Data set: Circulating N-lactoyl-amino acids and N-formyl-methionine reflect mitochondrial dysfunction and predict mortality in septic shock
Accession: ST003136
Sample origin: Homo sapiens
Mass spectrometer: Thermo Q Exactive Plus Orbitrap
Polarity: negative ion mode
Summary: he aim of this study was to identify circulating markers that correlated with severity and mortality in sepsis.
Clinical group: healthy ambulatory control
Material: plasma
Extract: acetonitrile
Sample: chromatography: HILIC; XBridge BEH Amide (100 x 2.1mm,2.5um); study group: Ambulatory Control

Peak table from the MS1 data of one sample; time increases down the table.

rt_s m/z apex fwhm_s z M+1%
222 131.035 5.5e5 10 - -
222 307.048 5.1e5 5 2 24
222 112.986 4.5e5 10 - -
222 105.019 3.3e5 10 - -
222 119.045 3.2e5 12 - -
222 126.031 3.0e5 12 - -
222 173.082 2.7e5 8 - -
222 187.098 2.4e5 10 - -
222 196.029 2.3e5 6 - -
222 130.051 2.3e5 13 - -
222 167.066 2.2e5 6 - -
222 319.059 2.2e5 6 - -
222 159.066 2.2e5 10 - -
222 108.030 2.1e5 7 - -
222 112.015 1.6e5 15 - -
222 264.047 1.5e5 5 - -
222 107.050 1.3e5 7 - -
222 201.113 1.3e5 7 - -
222 150.056 1.2e5 13 - -
222 257.176 1.2e5 5 - -
222 261.007 1.1e5 5 - -
222 114.056 1.1e5 12 - -
222 359.135 1.1e5 15 - -
222 91.051 9.4e4 17 - -
222 120.049 9.2e4 10 - -
222 269.212 9.0e4 17 - -
222 838.005 8.3e4 16 - -
222 321.155 8.2e4 12 - -
222 90.011 7.7e4 8 - -
222 171.066 6.9e4 16 - -
222 837.340 5.8e4 11 - -
222 98.036 5.7e4 8 - -
222 138.020 5.5e4 26 - -
222 295.808 4.9e4 23 - -
222 100.041 4.5e4 11 - -
222 138.031 3.4e4 12 - -
223 105.053 7.7e5 6 - -
223 94.981 7.5e5 5 - -
223 220.114 7.4e5 4 - -
223 88.004 7.3e5 11 - -
